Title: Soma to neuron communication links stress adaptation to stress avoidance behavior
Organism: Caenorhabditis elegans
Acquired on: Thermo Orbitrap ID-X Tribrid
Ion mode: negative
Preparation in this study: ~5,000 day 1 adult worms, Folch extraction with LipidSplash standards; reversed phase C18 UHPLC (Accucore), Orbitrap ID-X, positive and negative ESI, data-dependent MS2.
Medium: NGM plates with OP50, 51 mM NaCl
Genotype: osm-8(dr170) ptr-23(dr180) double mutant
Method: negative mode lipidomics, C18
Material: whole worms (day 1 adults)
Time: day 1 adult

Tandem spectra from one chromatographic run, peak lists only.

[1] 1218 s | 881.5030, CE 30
Large (>20%)	92.272, 96.767, 169.238, 249.750, 258.649, 424.677

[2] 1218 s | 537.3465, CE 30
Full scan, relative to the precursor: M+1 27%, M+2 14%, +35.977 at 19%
Large (>20%)	59.014, 131.134, 338.403, 477.325

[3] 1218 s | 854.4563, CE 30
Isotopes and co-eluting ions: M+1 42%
Large (>20%)	253.871, 465.254, 579.135, 755.613

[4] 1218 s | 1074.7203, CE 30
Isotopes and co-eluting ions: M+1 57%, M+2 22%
Large (>20%)	152.667, 161.586, 237.635, 255.233, 414.001

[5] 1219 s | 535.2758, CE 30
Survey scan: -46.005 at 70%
Large (>20%)	61.069, 88.052, 117.089, 360.149

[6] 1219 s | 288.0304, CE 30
Large (>20%)	59.014
Small (<20%)	185.963, 203.973, 227.973, 228.980

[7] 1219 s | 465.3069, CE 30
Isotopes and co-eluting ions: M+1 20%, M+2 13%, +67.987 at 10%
Large (>20%)	59.014, 405.284
Small (<20%)	75.186, 93.715, 103.258, 123.088, 124.514, 227.353

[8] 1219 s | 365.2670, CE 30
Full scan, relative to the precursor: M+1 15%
Large (>20%)	283.265
Small (<20%)	59.014, 289.749, 365.265

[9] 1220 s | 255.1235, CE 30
Large (>20%)	255.233
Small (<20%)	255.162, 255.200

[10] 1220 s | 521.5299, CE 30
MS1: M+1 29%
Large (>20%)	55.416, 61.989, 65.772, 204.333, 460.093, 521.533
Small (<20%)	64.420, 65.674, 103.463, 139.444

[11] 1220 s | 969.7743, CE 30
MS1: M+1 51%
Large (>20%)	149.250, 169.291, 211.211, 257.320, 313.339

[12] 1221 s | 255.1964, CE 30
Large (>20%)	255.233
Small (<20%)	255.200

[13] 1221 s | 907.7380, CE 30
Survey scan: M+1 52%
Large (>20%)	267.232, 281.248
Small (<20%)	301.218, 466.504, 698.937

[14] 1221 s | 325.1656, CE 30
Large (>20%)	78.402, 124.439, 141.653, 185.849, 325.169

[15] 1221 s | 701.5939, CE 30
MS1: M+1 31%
Large (>20%)	75.715, 131.935, 169.251, 331.386, 641.573
Small (<20%)	128.821

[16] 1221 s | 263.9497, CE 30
Large (>20%)	55.961, 70.951, 71.816, 84.184, 90.584, 96.836, 97.438

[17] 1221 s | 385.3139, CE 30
Large (>20%)	59.014, 59.965, 117.045, 165.025, 313.256, 369.283, 385.310

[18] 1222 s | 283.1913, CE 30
Large (>20%)	283.264

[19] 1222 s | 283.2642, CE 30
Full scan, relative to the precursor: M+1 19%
Large (>20%)	283.264
Small (<20%)	283.199, 283.347

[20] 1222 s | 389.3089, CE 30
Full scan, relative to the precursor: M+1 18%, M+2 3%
Large (>20%)	59.014

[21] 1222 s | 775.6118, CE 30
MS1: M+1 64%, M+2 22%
Large (>20%)	715.592
Small (<20%)	84.868, 647.382, 716.593

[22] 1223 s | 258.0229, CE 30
Large (>20%)	50.274, 51.345, 173.046, 206.011

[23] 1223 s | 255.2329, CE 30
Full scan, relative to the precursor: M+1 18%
Large (>20%)	255.233
Small (<20%)	255.162, 255.200, 255.287, 255.304

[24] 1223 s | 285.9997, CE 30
Large (>20%)	59.014
Small (<20%)	140.160, 170.842, 225.979

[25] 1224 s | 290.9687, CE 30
Large (>20%)	61.988
Small (<20%)	59.014, 67.868, 119.348, 121.390, 190.355, 195.988

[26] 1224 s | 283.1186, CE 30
Large (>20%)	283.264
Small (<20%)	282.251, 283.199, 283.347

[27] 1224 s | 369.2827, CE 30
Large (>20%)	59.014, 369.283
Small (<20%)	55.958, 71.001, 99.009, 132.140, 184.061

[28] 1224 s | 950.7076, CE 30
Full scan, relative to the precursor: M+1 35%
Large (>20%)	150.098, 229.888

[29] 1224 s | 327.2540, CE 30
Large (>20%)	59.014, 137.922, 187.898, 204.145, 327.256

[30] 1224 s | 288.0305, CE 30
Large (>20%)	59.014
Small (<20%)	185.963, 203.973, 227.973, 228.981

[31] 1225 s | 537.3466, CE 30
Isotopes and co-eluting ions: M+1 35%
Large (>20%)	59.014, 65.600, 66.438, 93.810, 96.228, 477.325, 505.485

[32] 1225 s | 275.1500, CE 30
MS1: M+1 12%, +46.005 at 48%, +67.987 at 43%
Large (>20%)	59.014, 75.164, 99.045

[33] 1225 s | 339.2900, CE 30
Large (>20%)	222.603, 339.288
Small (<20%)	109.666

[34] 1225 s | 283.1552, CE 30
Large (>20%)	283.264
Small (<20%)	283.347

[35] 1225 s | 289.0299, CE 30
Large (>20%)	59.014
Small (<20%)	60.017, 61.988, 72.876, 72.964, 186.965, 203.974, 204.975, 211.049, 228.975

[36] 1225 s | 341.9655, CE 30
Large (>20%)	59.014, 68.996, 112.985
Small (<20%)	78.900, 194.883, 239.043

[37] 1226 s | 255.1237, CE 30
Large (>20%)	173.046

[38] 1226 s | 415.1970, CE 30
Large (>20%)	59.014, 63.939, 64.183, 80.389, 88.238, 88.685, 95.289, 142.212, 203.492, 282.941

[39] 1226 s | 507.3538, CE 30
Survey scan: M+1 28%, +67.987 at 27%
Large (>20%)	58.264, 59.014, 81.222, 180.860, 182.495

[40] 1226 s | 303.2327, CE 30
Large (>20%)	59.014, 87.009, 192.107, 303.231

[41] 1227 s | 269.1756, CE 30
Large (>20%)	227.776, 269.177

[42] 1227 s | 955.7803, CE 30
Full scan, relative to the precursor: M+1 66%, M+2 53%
Large (>20%)	255.233
Small (<20%)	224.749, 474.438, 554.004

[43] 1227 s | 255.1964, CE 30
Large (>20%)	255.233
Small (<20%)	255.124, 255.161, 255.200

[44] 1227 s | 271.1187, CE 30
Large (>20%)	51.061, 57.035, 233.940, 271.121

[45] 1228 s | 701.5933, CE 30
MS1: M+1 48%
Large (>20%)	87.157, 171.701, 193.093, 489.140, 641.572

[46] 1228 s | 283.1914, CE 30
Large (>20%)	283.264

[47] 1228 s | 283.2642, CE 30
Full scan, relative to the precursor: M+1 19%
Large (>20%)	283.264
Small (<20%)	283.197, 283.329, 283.347

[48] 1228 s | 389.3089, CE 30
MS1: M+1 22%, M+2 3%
Large (>20%)	59.014

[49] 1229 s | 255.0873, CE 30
Large (>20%)	255.233
Small (<20%)	255.123, 255.162, 255.200

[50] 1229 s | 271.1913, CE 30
Large (>20%)	89.880, 271.192

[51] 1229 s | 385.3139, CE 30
Large (>20%)	59.014, 61.057, 167.014, 324.119, 369.285

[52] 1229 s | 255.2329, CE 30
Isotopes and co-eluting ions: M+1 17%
Large (>20%)	255.233
Small (<20%)	255.161, 255.200, 255.288, 255.303

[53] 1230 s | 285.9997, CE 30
Large (>20%)	59.014
Small (<20%)	126.904, 225.980

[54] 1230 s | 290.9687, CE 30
Large (>20%)	61.988
Small (<20%)	52.158, 59.014, 68.636, 127.000, 160.431, 161.747

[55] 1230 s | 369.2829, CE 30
Large (>20%)	369.283
Small (<20%)	99.009, 112.023, 156.198, 310.334

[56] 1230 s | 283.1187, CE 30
Large (>20%)	283.264
Small (<20%)	282.253, 283.199

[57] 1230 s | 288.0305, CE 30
Large (>20%)	59.014
Small (<20%)	203.973, 227.973, 228.981

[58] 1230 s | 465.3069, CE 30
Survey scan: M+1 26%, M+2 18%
Large (>20%)	59.014, 405.285
Small (<20%)	104.916, 246.110

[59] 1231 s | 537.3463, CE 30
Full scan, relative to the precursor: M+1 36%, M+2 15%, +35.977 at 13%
Large (>20%)	59.010, 59.014, 193.201, 477.330

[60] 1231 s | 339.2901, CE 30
Large (>20%)	339.288
Small (<20%)	66.190, 77.213, 82.714, 88.501, 114.405, 177.376, 203.757, 221.390, 244.279

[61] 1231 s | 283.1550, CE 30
Large (>20%)	283.264
Small (<20%)	283.199, 283.347

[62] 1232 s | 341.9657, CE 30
Large (>20%)	59.014, 68.996, 85.874, 112.985
Small (<20%)	165.956, 257.717, 266.904

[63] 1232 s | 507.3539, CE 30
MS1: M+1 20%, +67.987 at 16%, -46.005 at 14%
Large (>20%)	59.014, 85.326, 93.515, 103.676, 176.016, 216.429, 226.375

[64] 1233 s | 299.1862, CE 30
Large (>20%)	57.035, 59.014, 217.004

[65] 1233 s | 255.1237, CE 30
Large (>20%)	173.044

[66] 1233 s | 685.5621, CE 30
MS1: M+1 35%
Large (>20%)	129.444, 168.485

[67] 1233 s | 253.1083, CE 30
Large (>20%)	112.542, 171.102, 209.155

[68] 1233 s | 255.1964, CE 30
Large (>20%)	255.199
Small (<20%)	173.046

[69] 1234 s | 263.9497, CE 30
Large (>20%)	99.312, 148.739, 149.131

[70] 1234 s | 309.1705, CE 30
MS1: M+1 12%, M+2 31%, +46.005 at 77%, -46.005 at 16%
Large (>20%)	70.032, 90.015, 309.174

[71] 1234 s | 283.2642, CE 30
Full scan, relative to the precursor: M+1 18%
Large (>20%)	283.264
Small (<20%)	283.199, 283.346

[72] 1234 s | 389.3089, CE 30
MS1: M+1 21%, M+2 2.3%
Large (>20%)	59.014

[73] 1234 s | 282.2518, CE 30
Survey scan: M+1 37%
Large (>20%)	282.252
Small (<20%)	167.942, 249.904

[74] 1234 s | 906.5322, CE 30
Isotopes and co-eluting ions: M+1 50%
Large (>20%)	125.018, 127.893, 187.229, 241.219

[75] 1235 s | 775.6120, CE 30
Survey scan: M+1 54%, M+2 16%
Large (>20%)	715.592
Small (<20%)	122.385, 336.543, 387.278, 716.598

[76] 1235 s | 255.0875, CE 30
Large (>20%)	173.046

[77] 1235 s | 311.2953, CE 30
Large (>20%)	83.025, 223.207, 267.198, 311.298
Small (<20%)	53.008, 78.990, 113.062, 158.942, 209.003, 220.762

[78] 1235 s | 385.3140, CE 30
Large (>20%)	59.014, 155.901, 178.982, 369.283, 385.316

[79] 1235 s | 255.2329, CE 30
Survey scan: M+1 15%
Large (>20%)	255.233
Small (<20%)	255.162, 255.200, 255.287, 255.303

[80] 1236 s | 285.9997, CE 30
Large (>20%)	59.014
Small (<20%)	60.966, 218.876, 225.978

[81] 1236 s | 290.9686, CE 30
Large (>20%)	59.014, 61.988
Small (<20%)	52.895, 100.075

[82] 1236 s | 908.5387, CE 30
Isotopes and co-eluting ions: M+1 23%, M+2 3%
Large (>20%)	235.560, 281.250, 366.008, 650.448

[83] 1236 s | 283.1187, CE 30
Large (>20%)	283.264
Small (<20%)	282.253, 283.199, 283.346

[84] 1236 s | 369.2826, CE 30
Large (>20%)	99.009, 369.285
Small (<20%)	59.014, 155.865

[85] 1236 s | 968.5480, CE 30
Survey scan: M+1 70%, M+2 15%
Large (>20%)	121.030
Small (<20%)	175.646, 254.498, 294.841

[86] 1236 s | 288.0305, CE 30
Large (>20%)	59.014
Small (<20%)	185.962, 203.973, 227.973, 228.981

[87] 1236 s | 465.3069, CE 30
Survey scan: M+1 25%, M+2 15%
Large (>20%)	59.014, 405.285
Small (<20%)	93.886, 365.811

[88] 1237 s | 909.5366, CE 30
Large (>20%)	248.094, 264.147, 457.221, 468.850, 545.155

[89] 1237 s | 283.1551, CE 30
Large (>20%)	283.264
Small (<20%)	283.189, 283.197, 283.346

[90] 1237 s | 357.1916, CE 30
Large (>20%)	59.014, 120.907, 146.939, 186.190, 354.268, 357.189

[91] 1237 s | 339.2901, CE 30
Large (>20%)	339.286
Small (<20%)	59.014, 113.886, 308.196, 313.895

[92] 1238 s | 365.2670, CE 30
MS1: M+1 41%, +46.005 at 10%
Large (>20%)	283.265
Small (<20%)	50.401, 73.823, 79.954, 108.650, 175.734, 185.414, 365.270

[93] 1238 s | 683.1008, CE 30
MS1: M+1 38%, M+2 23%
Large (>20%)	111.321, 160.553, 206.973, 478.525

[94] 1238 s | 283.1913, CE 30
Large (>20%)	283.264

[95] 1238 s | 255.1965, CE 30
Large (>20%)	255.200
Small (<20%)	173.046

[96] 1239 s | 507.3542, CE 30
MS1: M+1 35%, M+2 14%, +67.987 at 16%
Large (>20%)	59.014, 67.848, 76.151, 81.801, 213.287, 345.453

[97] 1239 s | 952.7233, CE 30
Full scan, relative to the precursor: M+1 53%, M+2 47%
Large (>20%)	119.397, 207.478, 249.390

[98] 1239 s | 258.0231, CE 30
Large (>20%)	57.835, 74.438, 96.233, 102.281, 121.029, 135.623, 144.356, 173.046

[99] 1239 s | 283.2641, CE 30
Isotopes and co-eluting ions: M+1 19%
Large (>20%)	283.264
Small (<20%)	283.198, 283.347

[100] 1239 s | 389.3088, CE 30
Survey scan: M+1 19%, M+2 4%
Large (>20%)	59.014
